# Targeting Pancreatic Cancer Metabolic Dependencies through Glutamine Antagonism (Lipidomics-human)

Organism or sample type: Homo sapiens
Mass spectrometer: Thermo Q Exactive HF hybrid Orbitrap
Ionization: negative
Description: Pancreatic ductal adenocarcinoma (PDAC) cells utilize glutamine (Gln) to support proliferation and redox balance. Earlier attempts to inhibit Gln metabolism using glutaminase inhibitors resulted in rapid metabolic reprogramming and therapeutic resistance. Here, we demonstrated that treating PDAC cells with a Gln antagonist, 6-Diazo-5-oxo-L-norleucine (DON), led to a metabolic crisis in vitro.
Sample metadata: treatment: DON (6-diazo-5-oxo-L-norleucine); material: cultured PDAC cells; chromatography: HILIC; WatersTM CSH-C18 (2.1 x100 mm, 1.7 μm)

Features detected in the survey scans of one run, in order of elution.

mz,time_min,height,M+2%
322.0078,8.11,1.1e5,11
99.9244,8.11,8.0e4,-
319.0757,8.11,7.2e4,-
233.0203,8.11,3.4e4,-
121.4783,8.11,3.3e4,-
77.7488,8.11,3.0e4,-
121.5229,8.11,2.9e4,-
324.0670,8.11,2.3e4,-
135.9700,8.11,2.3e4,-
77.7820,8.11,2.3e4,-
90.9861,8.11,2.2e4,-
76.9569,8.11,2.1e4,-
196.9089,8.11,1.9e4,-
102.0182,8.14,1.0e5,-
148.0757,8.14,5.2e4,-
194.9551,8.14,3.9e4,-
143.9148,8.14,2.9e4,-
121.4998,8.14,2.6e4,-
154.0220,8.14,2.3e4,-
153.0533,8.14,2.2e4,-
374.1142,8.14,2.2e4,-
154.0916,8.14,2.0e4,-
189.0392,8.14,1.9e4,-
94.9630,8.16,7.8e4,-
259.1289,8.16,6.3e4,-
203.1350,8.16,5.8e4,-
203.0304,8.16,5.1e4,-
146.9650,8.16,3.5e4,-
77.7707,8.16,3.1e4,-
100.0389,8.16,2.2e4,-
76.9813,8.16,2.1e4,-
116.0493,8.19,5.5e4,-
121.5213,8.19,4.4e4,-
259.0392,8.19,4.2e4,-
196.9023,8.19,4.1e4,-
328.0217,8.19,3.9e4,-
429.1527,8.19,2.0e4,-
114.9328,8.21,8.0e4,-
116.9495,8.21,5.7e4,-
194.8556,8.21,4.3e4,-
265.0561,8.21,3.4e4,-
273.8819,8.21,2.6e4,-
77.7709,8.21,2.2e4,-
91.0052,8.23,2.0e4,-
116.9046,8.25,7.1e4,-
121.5199,8.25,3.1e4,-
90.9545,8.25,2.6e4,-
114.9364,8.27,3.2e4,-
239.0776,8.27,2.5e4,-
77.7478,8.27,2.1e4,-
243.0612,8.27,2.0e4,-
94.9957,8.31,8.0e4,-
232.9237,8.31,7.7e4,-
164.0706,8.31,3.8e4,-
194.9532,8.31,3.6e4,-
174.9531,8.31,2.3e4,-
203.0308,8.31,2.2e4,-
172.9972,8.31,2.0e4,-
173.9566,8.36,5.4e4,-
99.9244,8.36,5.0e4,-
171.0657,8.36,3.4e4,-
174.9541,8.36,2.9e4,-
121.4738,8.36,2.8e4,-
169.0977,8.36,2.4e4,-
94.9965,8.38,6.4e4,-
171.0649,8.38,3.0e4,-
130.1135,8.38,2.6e4,-
77.7462,8.38,2.2e4,-
77.7685,8.38,2.0e4,-
76.9813,8.38,1.9e4,-
222.9139,8.40,4.9e4,-
170.9956,8.40,3.8e4,-
121.5184,8.40,2.9e4,-
125.8986,8.40,2.3e4,-
162.9595,8.40,2.3e4,-
96.9760,8.45,8.8e4,-
114.9366,8.45,4.2e4,-
130.0596,8.45,3.4e4,-
194.8566,8.45,3.0e4,-
154.0570,8.45,2.5e4,-
172.9157,8.45,2.4e4,-
76.9569,8.47,2.3e4,-
187.0967,8.49,4.0e4,-
148.0428,8.52,5.3e4,-
310.0349,8.54,5.8e4,-
94.9962,8.56,8.1e4,-
148.9611,8.56,3.1e4,-
194.9548,8.56,2.5e4,-
121.4757,8.56,2.2e4,-
94.9912,8.58,2.3e4,-
180.9576,8.61,2.2e4,-
194.9530,8.61,2.1e4,-
140.9640,8.61,2.0e4,-
192.9112,8.65,2.2e4,-
143.0138,8.68,1.0e5,-
404.1407,8.68,3.0e4,-
77.7699,8.68,2.5e4,-
77.7473,8.68,2.3e4,-
116.9502,8.70,5.5e4,-
170.9961,8.70,4.6e4,-
152.9942,8.70,2.2e4,-
118.9320,8.70,2.0e4,-
296.1662,8.72,4.6e4,-
121.4719,8.72,3.9e4,-
77.7675,8.72,3.5e4,-
77.7448,8.72,3.5e4,-
90.9860,8.72,2.9e4,-
387.0795,8.72,2.0e4,-
230.0774,8.75,9.6e4,-
94.9629,8.75,8.5e4,-
152.9951,8.75,2.0e4,-
101.0341,8.77,9.4e4,-
295.9824,8.77,8.0e4,-
77.7673,8.77,4.1e4,-
115.0274,8.77,3.3e4,-
135.9695,8.77,2.4e4,-
233.1400,8.79,1.3e5,-
233.0113,8.79,1.3e5,-
121.5174,8.79,5.9e4,-
475.1467,8.79,5.6e4,-
333.0018,8.79,4.5e4,-
77.7458,8.79,4.5e4,-
99.9242,8.79,4.0e4,-
121.4955,8.79,3.9e4,-
234.0746,8.79,3.9e4,-
271.0241,8.79,3.8e4,-
109.0392,8.79,3.5e4,-
471.2075,8.79,3.2e4,-
83.0238,8.79,3.1e4,-
164.0710,8.79,2.8e4,-
206.0660,8.79,2.5e4,-
467.1609,8.79,2.3e4,-
132.0553,8.79,2.3e4,-
259.0732,8.79,1.9e4,-
84.0078,8.81,1.3e5,-
97.0392,8.81,1.3e5,-
298.0767,8.81,5.1e4,-
77.7455,8.81,4.4e4,-
121.4959,8.81,3.6e4,-
77.7690,8.81,3.6e4,-
77.7801,8.81,3.2e4,-
195.0254,8.81,3.2e4,-
121.5390,8.81,2.9e4,-
144.0415,8.81,2.8e4,-
121.4500,8.81,2.8e4,-
211.0028,8.81,2.8e4,-
77.7347,8.81,2.6e4,-
141.0292,8.81,2.1e4,-
101.0341,8.83,1.1e5,-
247.0302,8.83,4.2e4,-
112.9844,8.83,3.8e4,-
152.0006,8.83,3.5e4,-
505.1078,8.83,3.5e4,-
485.9769,8.83,3.4e4,-
173.0562,8.83,3.4e4,-
121.4497,8.83,3.3e4,-
77.7339,8.83,3.1e4,-
234.0737,8.83,3.0e4,-
157.1224,8.83,3.0e4,-
315.0008,8.83,3.0e4,-
511.1255,8.83,2.2e4,-
294.9900,8.83,2.1e4,-
527.0898,8.83,2.0e4,-
121.5147,8.86,6.4e4,-
77.7439,8.86,5.7e4,-
77.7665,8.86,5.3e4,-
77.7324,8.86,3.5e4,-
92.0239,8.86,3.3e4,-
82.0398,8.86,2.8e4,-
121.5368,8.86,2.8e4,-
131.0352,8.86,2.0e4,-
241.0133,8.88,7.7e4,-
121.4707,8.88,6.5e4,-
77.7679,8.88,5.5e4,-
116.9331,8.88,4.9e4,-
77.7780,8.88,3.6e4,-
121.4935,8.88,3.4e4,-
152.0015,8.88,3.4e4,-
173.0552,8.88,3.4e4,-
489.1433,8.88,3.4e4,-
137.9522,8.88,2.6e4,-
118.9256,8.88,2.4e4,-
73.0395,8.88,2.2e4,-
297.0695,8.88,2.1e4,-
125.0088,8.90,4.2e4,-
77.7328,8.90,3.7e4,-
107.9327,8.90,3.7e4,-
115.0275,8.90,3.5e4,-
164.0706,8.90,3.3e4,-
313.0026,8.90,3.1e4,-
293.0436,8.90,3.0e4,-
90.9545,8.90,2.9e4,-
119.9419,8.90,2.4e4,-
76.9564,8.90,2.4e4,-
337.0505,8.90,2.2e4,-
115.0732,8.90,2.1e4,-
94.9624,8.92,9.4e4,-
295.9794,8.92,7.3e4,-
77.7671,8.92,4.9e4,-
262.9953,8.92,3.7e4,-
77.7784,8.92,3.2e4,-
372.1257,8.92,2.2e4,-
77.7793,8.94,3.0e4,-
146.0238,8.94,2.1e4,-
94.9959,8.96,8.4e4,-
100.9321,8.96,4.9e4,-
77.7444,8.96,4.7e4,-
189.0506,8.96,3.6e4,-
350.1554,8.96,3.6e4,-
77.7664,8.96,3.4e4,-
90.9856,8.96,3.1e4,-
76.9809,8.96,2.6e4,-
94.9913,8.96,2.3e4,-
174.0606,8.96,2.2e4,-
179.0551,8.96,2.2e4,-
123.9007,8.99,9.5e4,-
121.5147,8.99,6.0e4,-
121.4710,8.99,5.6e4,-
195.9951,8.99,5.0e4,-
77.7780,8.99,3.0e4,-
121.4487,8.99,2.7e4,-
190.0384,8.99,2.6e4,-
174.0616,8.99,2.4e4,-
122.9660,8.99,2.1e4,-
143.0147,9.01,1.1e5,-
156.9421,9.01,7.0e4,-
255.1317,9.01,5.2e4,-
233.0142,9.01,5.0e4,-
195.9944,9.01,4.3e4,-
121.4933,9.01,3.4e4,-
190.0392,9.01,1.9e4,-
165.0180,9.03,4.9e4,-
121.4711,9.03,4.2e4,-
121.5154,9.03,4.1e4,-
125.8987,9.03,4.0e4,-
114.9365,9.03,2.9e4,-
197.9915,9.03,2.7e4,-
199.9903,9.03,2.0e4,-
339.1033,9.03,2.0e4,-
327.0587,9.05,2.2e4,-
149.0448,9.07,3.2e4,-
76.9566,9.07,2.7e4,-
122.0596,9.07,2.3e4,-
77.7655,9.07,2.1e4,-
77.7780,9.07,2.0e4,-
91.0052,9.07,1.9e4,-
282.0831,9.10,4.5e4,-
121.5131,9.10,3.2e4,-
121.4686,9.10,2.6e4,-
253.1158,9.10,2.4e4,-
212.0224,9.12,3.6e4,-
78.9656,9.12,3.3e4,-
148.9602,9.12,2.6e4,-
233.1400,9.12,2.4e4,-
162.9585,9.12,2.1e4,-
94.9956,9.14,7.7e4,-
77.9683,9.14,3.8e4,-
121.4708,9.14,2.6e4,-
77.7440,9.14,2.5e4,-
116.9330,9.16,5.0e4,-
336.0590,9.16,4.9e4,-
114.9354,9.16,4.3e4,-
149.0439,9.16,3.5e4,-
107.0351,9.21,7.0e4,-
114.0763,9.21,6.7e4,-
172.0457,9.21,4.6e4,-
541.1409,9.21,3.0e4,-
93.0175,9.21,2.0e4,-
119.9421,9.21,1.9e4,-
251.1003,9.23,5.5e4,-
188.0234,9.23,3.3e4,-
193.9790,9.23,2.6e4,-
253.9948,9.23,2.2e4,-
146.9641,9.23,2.0e4,-
94.9625,9.27,8.6e4,-
76.9566,9.27,2.6e4,-
77.7451,9.32,1.9e4,-
96.9760,9.34,8.6e4,-
114.0771,9.34,6.2e4,-
143.9148,9.34,2.5e4,-
77.7782,9.34,2.0e4,-
121.5146,9.36,3.4e4,-
77.7665,9.36,2.9e4,-
116.9050,9.36,2.8e4,-
121.4701,9.36,2.6e4,-
90.9549,9.36,2.5e4,-
180.1078,9.38,6.3e4,-
163.0386,9.38,3.7e4,-
114.9361,9.38,3.5e4,-
77.7681,9.38,3.2e4,-
203.0520,9.38,2.1e4,-
112.9844,9.40,4.0e4,-
77.7789,9.40,2.6e4,-
117.0739,9.40,2.4e4,-
173.9565,9.42,5.3e4,-
99.9242,9.42,5.1e4,-
121.4711,9.42,4.6e4,-
77.7449,9.42,4.4e4,-
111.0400,9.42,2.9e4,-
287.1386,9.42,2.8e4,-
406.9005,9.42,2.3e4,-
169.0967,9.42,2.3e4,-
151.0594,9.42,1.9e4,-
137.9530,9.42,1.9e4,-
232.9237,9.45,1.1e5,-
121.5166,9.45,5.7e4,-
114.9365,9.45,4.8e4,-
405.1027,9.45,4.6e4,-
118.9253,9.45,4.2e4,-
121.4734,9.45,3.5e4,-
414.1500,9.45,3.3e4,-
174.9530,9.45,3.2e4,-
77.7789,9.45,3.1e4,-
258.9200,9.45,2.9e4,-
77.7334,9.45,2.7e4,-
421.0673,9.45,2.6e4,-
227.0142,9.45,2.5e4,-
125.8987,9.45,2.2e4,-
112.0217,9.45,2.0e4,-
94.9626,9.48,9.2e4,-
116.9042,9.48,7.2e4,-
93.0331,9.48,7.1e4,-
243.0612,9.48,6.8e4,-
94.9955,9.48,5.4e4,-
364.0577,9.48,5.4e4,-
190.0454,9.48,5.4e4,-
77.7673,9.48,4.5e4,-
194.8553,9.48,4.3e4,-
116.9494,9.48,4.2e4,-
196.9022,9.48,4.1e4,-
391.1529,9.48,4.0e4,-
172.9163,9.48,2.6e4,-
77.7338,9.48,2.3e4,-
336.8973,9.48,2.0e4,-
179.4942,9.48,1.9e4,-
180.6397,9.48,1.9e4,-
393.1487,9.51,1.3e5,-
189.0897,9.51,8.8e4,-
236.0010,9.51,7.2e4,-
165.0184,9.51,6.0e4,-
170.9960,9.51,4.4e4,-
121.5150,9.51,4.2e4,-
245.1131,9.51,3.7e4,-
121.4932,9.51,3.2e4,-
485.9705,9.51,2.9e4,-
174.9542,9.51,2.9e4,-
235.9524,9.51,2.9e4,-
279.9910,9.51,2.7e4,-
112.9844,9.51,2.5e4,-
275.0703,9.51,2.5e4,-
173.0809,9.51,2.4e4,-
135.0000,9.51,2.4e4,-
121.4494,9.51,2.4e4,-
225.0505,9.51,2.2e4,-
383.1089,9.51,2.0e4,-
146.9646,9.53,9.2e4,-
220.0455,9.53,8.2e4,-
290.0870,9.53,8.1e4,-
189.0894,9.53,8.1e4,-
119.0487,9.53,7.4e4,-
121.4719,9.53,4.7e4,-
259.9896,9.53,3.8e4,-
399.0860,9.53,3.5e4,-
77.7449,9.53,3.4e4,-
249.9802,9.53,3.0e4,-
181.1125,9.53,3.0e4,-
148.0389,9.53,2.6e4,-
246.0502,9.53,2.4e4,-
169.0974,9.53,2.4e4,-
77.7790,9.53,2.4e4,-
121.5378,9.53,2.3e4,-
276.0153,9.53,2.3e4,-
94.9629,9.55,9.1e4,-
116.9049,9.55,6.0e4,-
192.9105,9.55,5.5e4,-
121.5135,9.55,4.4e4,-
194.8570,9.55,3.7e4,-
190.1413,9.55,3.5e4,-
313.9298,9.55,3.4e4,-
77.7655,9.55,3.2e4,-
203.0507,9.55,3.2e4,-
273.8822,9.55,3.0e4,-
121.4703,9.55,3.0e4,-
261.9866,9.55,2.2e4,-
218.0213,9.55,2.1e4,-
248.9723,9.55,2.1e4,-
238.0557,9.55,2.1e4,-
110.9980,9.55,2.0e4,-
121.4684,9.55,2.0e4,-
94.9961,9.57,8.6e4,-
114.9328,9.57,7.3e4,-
116.9501,9.57,6.8e4,-
212.0748,9.57,5.1e4,-
242.0400,9.57,5.0e4,-
77.7663,9.57,4.1e4,-
194.9546,9.57,4.1e4,-
77.7436,9.57,3.9e4,-
90.9859,9.57,3.5e4,-
239.0024,9.57,3.0e4,-
301.9946,9.57,2.7e4,-
